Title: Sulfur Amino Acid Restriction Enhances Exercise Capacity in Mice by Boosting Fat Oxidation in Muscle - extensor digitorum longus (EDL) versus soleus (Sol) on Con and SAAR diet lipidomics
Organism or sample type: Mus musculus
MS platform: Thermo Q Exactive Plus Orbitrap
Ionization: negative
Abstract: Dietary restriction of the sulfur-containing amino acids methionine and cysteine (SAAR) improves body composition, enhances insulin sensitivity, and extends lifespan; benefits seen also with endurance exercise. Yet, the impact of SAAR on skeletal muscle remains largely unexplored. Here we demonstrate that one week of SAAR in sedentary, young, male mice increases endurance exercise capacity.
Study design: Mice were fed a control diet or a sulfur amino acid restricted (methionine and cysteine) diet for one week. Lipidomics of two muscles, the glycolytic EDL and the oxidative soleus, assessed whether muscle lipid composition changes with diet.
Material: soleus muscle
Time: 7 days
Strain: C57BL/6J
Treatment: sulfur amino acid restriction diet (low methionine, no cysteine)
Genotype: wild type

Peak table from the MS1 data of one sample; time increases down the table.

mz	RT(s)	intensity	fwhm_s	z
459.327	1044	4.7e5	203	-
748.405	1044	1.3e5	7	-
770.689	1044	1.2e5	11	-
724.989	1044	1.0e5	27	-
303.233	1044	8.3e4	34	-
713.586	1044	7.5e4	85	-
783.698	1046	1.5e5	13	-
911.820	1046	1.1e5	18	1
787.658	1049	4.9e5	159	-
666.641	1049	2.1e5	10	-
565.520	1049	1.9e5	11	1
718.315	1049	8.6e4	28	-
767.689	1049	8.5e4	59	-
804.293	1049	8.4e4	90	-
793.657	1049	7.5e4	6	-
213.186	1049	7.0e4	43	-
577.593	1050	5.5e5	38	1
759.962	1050	1.0e5	14	-
724.487	1050	1.0e5	34	-
684.609	1051	4.5e5	8	1
648.629	1051	3.2e5	10	1
808.424	1051	1.1e5	11	-
711.626	1053	3.4e5	10	1
831.817	1053	2.4e5	8	1
757.647	1053	1.3e5	105	-
735.398	1053	9.1e4	6	-
537.525	1053	7.5e4	10	-
699.479	1053	6.9e4	53	-
758.615	1054	2.4e5	134	3
751.693	1054	1.3e5	152	-
742.982	1054	1.2e5	38	1
903.729	1054	9.8e4	20	-
519.348	1054	9.1e4	180	-
397.332	1054	7.3e4	50	-
575.483	1054	6.8e4	27	-
682.681	1054	6.8e4	20	-
692.657	1056	3.1e5	14	1
659.539	1056	2.1e5	8	1
759.955	1056	1.2e5	20	3
822.643	1056	1.0e5	10	-
381.230	1056	7.1e4	10	-
788.661	1057	2.6e5	151	1
563.577	1057	2.2e5	48	1
871.848	1057	9.9e4	15	1
759.976	1057	9.2e4	17	-
787.791	1057	8.5e4	8	-
301.166	1057	7.5e4	27	-
817.584	1057	7.2e4	45	-
371.171	1057	7.1e4	21	-
605.588	1057	6.9e4	31	-
477.468	1060	2.3e5	14	1
709.601	1060	1.9e5	10	-
763.636	1060	1.8e5	18	-
761.286	1060	1.0e5	36	-
758.973	1061	2.0e5	22	-
780.709	1061	1.3e5	11	1
945.740	1061	8.9e4	14	-
725.492	1061	8.6e4	28	-
749.494	1061	7.2e4	21	-
757.611	1063	4.6e5	155	-
754.694	1063	3.0e5	11	1
879.729	1063	1.0e5	17	-
592.612	1064	2.0e5	39	-
711.672	1064	1.6e5	10	-
721.646	1064	1.4e5	154	-
784.704	1064	1.2e5	25	-
748.387	1064	7.1e4	52	-
744.288	1065	1.1e5	15	-
864.805	1065	1.0e5	10	-
295.155	1065	6.6e4	17	-
801.807	1067	5.0e5	11	1
617.625	1067	1.0e5	20	-
752.677	1067	8.4e4	8	-
211.098	1067	6.7e4	28	-
551.338	1068	1.3e5	199	-
722.670	1070	4.5e5	10	-
922.401	1070	1.4e5	10	1
929.745	1070	9.5e4	24	1
808.425	1070	9.4e4	13	-
357.156	1070	7.3e4	21	-
591.609	1071	3.5e5	41	-
905.745	1071	2.5e5	22	1
760.312	1071	1.6e5	49	-
881.702	1071	1.3e5	22	1
921.739	1071	9.7e4	11	-
244.976	1071	7.2e4	74	-
773.639	1071	7.2e4	42	-
857.595	1071	6.9e4	18	-
640.633	1072	6.7e4	24	-
708.674	1074	1.8e5	29	-
657.597	1074	1.1e5	38	-
298.943	1075	1.1e5	27	-
799.724	1075	6.8e4	8	-
931.760	1077	2.7e5	18	1
947.755	1077	1.5e5	11	1
907.715	1077	1.3e5	25	1
811.731	1077	8.3e4	13	-
794.727	1077	8.1e4	8	-
389.273	1077	7.7e4	8	-
934.735	1077	7.1e4	20	-
721.028	1077	6.6e4	11	-
639.631	1078	1.6e5	25	-
957.777	1078	1.1e5	18	-
774.674	1078	8.7e4	11	-
283.418	1078	7.8e4	21	-
768.710	1079	1.7e5	11	1
798.721	1079	1.6e5	11	-
298.247	1079	8.3e4	31	-
738.698	1079	7.4e4	7	-
491.484	1079	6.9e4	13	-
766.694	1079	6.7e4	10	-
906.535	1081	7.5e4	11	-
873.865	1082	1.6e5	10	-
694.673	1082	1.5e5	8	-
958.780	1082	7.9e4	13	-
736.681	1084	3.6e5	8	1
913.896	1084	1.2e5	8	1
933.730	1084	7.0e4	13	-
821.645	1084	6.7e4	46	-
619.641	1085	4.5e5	38	-
460.330	1085	1.9e5	201	-
684.601	1085	1.3e5	68	-
940.854	1085	1.2e5	41	-
283.111	1085	8.5e4	105	-
881.745	1085	8.4e4	6	-
633.619	1085	7.7e4	25	-
973.770	1085	7.2e4	11	1
258.921	1085	6.6e4	57	-
832.741	1086	9.3e4	7	-
226.824	1086	7.3e4	39	-
773.639	1086	7.1e4	11	-
758.958	1088	2.1e5	11	1
742.985	1088	1.1e5	11	1
711.616	1088	1.0e5	6	-
907.760	1089	2.2e5	11	1
883.717	1089	1.7e5	11	1
808.741	1089	1.2e5	10	-
290.969	1089	1.0e5	128	-
241.181	1089	8.4e4	94	-
605.624	1090	2.1e5	43	1
747.645	1090	7.3e4	48	-
461.239	1090	6.9e4	80	-
860.512	1092	5.0e5	11	1
981.860	1092	3.3e5	11	1
721.028	1092	6.6e4	35	-
782.724	1093	3.2e5	13	1
738.699	1093	2.6e5	11	-
780.709	1093	9.6e4	13	-
353.343	1093	9.5e4	206	-
863.618	1093	7.4e4	64	-
327.218	1093	7.2e4	32	-
682.638	1093	6.6e4	28	-
843.854	1095	3.0e5	11	1
933.776	1095	2.6e5	15	1
909.733	1095	2.0e5	11	1
505.499	1095	1.4e5	13	-
906.851	1095	1.0e5	13	-
723.726	1095	1.0e5	36	-
949.766	1095	9.7e4	129	1
879.832	1095	8.8e4	10	-
697.534	1096	2.3e5	8	1
662.913	1096	1.4e5	88	-
474.286	1096	1.0e5	98	-
860.448	1096	9.6e4	45	-
907.855	1096	9.6e4	8	-
680.979	1096	8.3e4	187	-
724.487	1096	8.0e4	13	-
748.486	1096	7.9e4	17	-
464.287	1096	7.5e4	10	-
425.364	1096	7.0e4	101	-
660.918	1096	6.8e4	6	-
331.140	1096	6.7e4	75	-
750.700	1097	8.5e4	10	-
754.580	1097	8.1e4	74	-
598.517	1097	7.9e4	49	-
301.202	1097	7.1e4	20	-
219.892	1097	6.9e4	13	-
271.155	1099	8.8e4	34	-
836.456	1099	7.2e4	10	-
826.426	1100	5.3e5	11	1
959.791	1100	1.6e5	14	1
950.434	1100	1.3e5	11	-
749.616	1100	8.4e4	27	-
271.192	1100	8.0e4	28	-
935.745	1102	1.2e5	15	1
298.943	1102	1.1e5	34	-
297.280	1102	9.7e4	133	-
744.267	1102	9.2e4	8	-
213.113	1102	8.6e4	35	-
991.812	1102	7.5e4	66	-
313.130	1102	7.5e4	29	-
626.548	1103	8.2e4	24	-
698.604	1103	7.4e4	15	-
411.348	1103	7.3e4	29	-
403.264	1103	7.0e4	27	-
494.225	1103	6.8e4	17	-
634.660	1104	1.5e5	42	-
461.312	1104	9.9e4	158	-
631.470	1104	8.1e4	67	-
776.418	1104	7.5e4	66	-
620.644	1106	2.0e5	38	-
862.445	1106	7.4e4	73	-
681.678	1107	1.7e5	24	1
796.740	1107	1.7e5	11	1
667.662	1107	1.2e5	27	-
915.912	1107	1.2e5	13	1
819.650	1107	1.1e5	115	-
971.876	1107	8.3e4	20	-
834.757	1109	1.4e5	10	-
758.962	1110	1.9e5	29	1
590.286	1110	1.3e5	7	-
752.717	1110	1.3e5	13	-
476.339	1110	1.1e5	156	-
767.688	1110	7.4e4	43	-
243.087	1110	6.6e4	38	-
860.772	1111	1.3e5	11	1
283.119	1111	9.7e4	71	-
553.281	1111	6.6e4	15	-
989.921	1113	1.8e5	14	1
967.881	1113	8.6e4	66	-
255.102	1113	8.4e4	92	-
690.962	1113	7.3e4	17	-
935.792	1114	1.4e5	11	-
764.713	1114	1.1e5	14	-
836.773	1114	9.6e4	15	-
911.748	1116	8.9e4	6	-
213.077	1116	7.4e4	31	-
793.613	1117	1.6e5	10	-
967.763	1117	8.0e4	64	-
961.805	1117	7.8e4	22	-
985.844	1117	7.7e4	7	-
981.770	1118	1.0e5	150	-
991.812	1118	9.3e4	32	-
795.540	1118	8.0e4	10	-
297.171	1118	7.7e4	32	-
933.734	1118	7.5e4	8	1
968.885	1118	6.7e4	21	-
888.543	1120	3.2e5	11	1
810.756	1120	2.8e5	10	1
633.656	1120	2.8e5	42	-
885.901	1120	2.6e5	11	1
760.311	1120	1.4e5	18	-
793.541	1120	1.1e5	117	-
766.730	1121	2.7e5	10	1
409.405	1121	7.0e4	28	-
647.672	1123	2.0e5	32	1
862.787	1123	1.1e5	24	-
423.234	1123	6.6e4	35	-
661.687	1124	3.9e5	39	-
368.362	1124	7.0e4	39	-
725.563	1125	4.0e5	13	-
773.639	1125	7.0e4	10	-
758.944	1127	1.6e5	18	-
777.617	1127	1.4e5	116	-
533.530	1127	7.4e4	7	-
778.730	1127	7.4e4	7	-
965.760	1128	2.7e5	133	-
957.959	1128	1.1e5	10	-
993.789	1128	9.8e4	60	-
977.796	1128	8.5e4	53	-
299.114	1128	8.2e4	45	-
209.027	1128	7.9e4	11	-
269.103	1128	6.7e4	13	-
854.457	1130	3.9e5	13	1
765.610	1130	3.5e5	109	-
778.592	1130	2.8e5	75	-
662.690	1130	1.6e5	40	-
337.206	1130	1.1e5	131	-
978.464	1130	9.0e4	7	-
255.364	1130	8.2e4	24	-
862.593	1130	8.0e4	20	-
270.216	1130	7.1e4	18	-
857.594	1130	7.1e4	7	-
997.764	1131	2.7e5	91	1
323.190	1131	9.9e4	89	-
283.417	1131	8.5e4	24	-
347.171	1131	7.2e4	39	-
582.369	1131	7.1e4	14	-
213.186	1131	6.8e4	70	-
739.520	1132	1.1e5	7	-
311.151	1132	9.8e4	91	-
349.242	1132	8.4e4	108	-
796.593	1132	8.1e4	98	-
791.638	1132	8.0e4	7	-
863.617	1132	7.6e4	15	-
441.251	1132	7.3e4	29	-
401.218	1132	6.7e4	8	-
723.723	1134	1.7e5	29	1
780.747	1134	1.6e5	18	-
424.178	1134	1.3e5	61	-
824.772	1134	1.2e5	15	-
996.790	1134	9.3e4	98	-
474.286	1134	8.0e4	34	-
497.215	1134	7.5e4	24	-
277.181	1134	7.4e4	53	-
468.282	1135	2.2e5	49	-
833.643	1135	1.8e5	13	1
729.678	1135	9.9e4	6	-
216.880	1135	7.9e4	31	-
255.104	1135	7.8e4	10	-
283.028	1135	7.8e4	14	-
695.693	1135	7.1e4	22	-
553.281	1135	6.6e4	10	-
966.763	1137	1.6e5	133	-
397.160	1137	9.2e4	103	-
353.216	1137	9.0e4	89	-
267.144	1137	7.2e4	29	-
769.350	1137	6.9e4	20	-
709.709	1138	1.7e5	24	1
321.211	1138	1.5e5	113	-
792.745	1138	1.2e5	8	-
693.554	1138	1.1e5	91	-
686.569	1138	8.8e4	89	-
888.802	1138	7.7e4	7	-
298.157	1139	3.7e5	86	-
469.284	1139	1.1e5	53	-
766.614	1139	8.4e4	46	-
341.270	1139	8.3e4	32	-
477.939	1139	7.2e4	32	-
698.605	1139	6.9e4	18	-
927.947	1141	2.0e5	14	1
497.167	1141	1.1e5	210	-
350.126	1141	8.2e4	32	-
804.449	1141	7.8e4	15	-
307.158	1141	7.3e4	26	-
779.749	1141	6.8e4	24	-
383.144	1142	1.5e5	89	-
250.054	1142	1.0e5	151	-
815.561	1142	7.0e4	39	-
869.725	1142	7.0e4	7	-
859.656	1144	3.6e5	11	1
396.146	1144	1.9e5	56	-
758.972	1144	1.5e5	8	-
566.128	1144	1.2e5	52	-
255.106	1144	8.2e4	6	-
371.171	1144	7.3e4	10	-
341.206	1144	6.7e4	7	-
693.531	1145	5.3e5	10	1
369.127	1145	1.7e5	64	-
916.573	1145	1.6e5	10	-
838.788	1145	1.2e5	14	-
382.131	1145	1.1e5	45	-
454.209	1145	1.0e5	42	-
381.231	1145	8.8e4	63	-
258.921	1145	8.1e4	18	-
371.124	1145	7.8e4	8	-
353.200	1146	2.5e5	116	-
279.164	1146	2.4e5	78	-
412.161	1146	2.3e5	74	-
794.761	1146	2.1e5	11	1
410.162	1146	1.7e5	67	-
490.302	1146	1.5e5	49	-
690.722	1146	1.1e5	18	-
506.204	1146	1.1e5	64	-
665.355	1146	1.0e5	61	-
455.203	1146	9.5e4	78	-
355.112	1146	9.4e4	82	-
438.177	1146	8.5e4	11	-
244.976	1146	7.1e4	22	-
413.155	1148	3.3e5	63	-
675.703	1148	2.7e5	40	1
463.283	1148	2.4e5	60	1
795.591	1148	1.4e5	137	-
489.250	1148	1.0e5	196	-
909.675	1149	3.0e5	17	1
453.205	1149	2.9e5	50	-
501.206	1149	2.4e5	56	1
488.151	1149	1.6e5	49	-
679.636	1149	1.3e5	42	-
313.192	1149	1.2e5	60	-
987.787	1149	1.1e5	17	1
731.613	1149	1.1e5	105	-
283.417	1149	9.5e4	10	-
384.171	1149	9.1e4	10	-
736.221	1149	8.9e4	11	-
554.336	1149	7.3e4	17	-
241.181	1149	7.0e4	7	-
835.659	1150	4.3e5	10	1
703.734	1150	3.2e5	36	-
298.943	1150	1.1e5	25	-
727.531	1150	1.1e5	82	-
341.223	1150	1.1e5	43	-
568.125	1150	1.0e5	99	-
382.171	1150	7.4e4	56	-
455.166	1152	1.7e5	50	-
749.616	1152	1.0e5	42	-
415.234	1152	6.7e4	42	-
909.503	1153	2.7e5	13	1
882.488	1153	2.0e5	11	1
990.761	1153	1.5e5	13	-
989.756	1153	1.5e5	14	-
765.771	1153	1.5e5	28	1
751.756	1153	1.3e5	25	1
512.289	1153	1.1e5	56	-
304.924	1153	6.8e4	21	-
535.546	1155	4.9e5	28	1
474.286	1155	7.1e4	20	-
938.709	1156	4.6e5	13	1
935.690	1156	3.7e5	13	1
717.750	1156	2.6e5	38	-
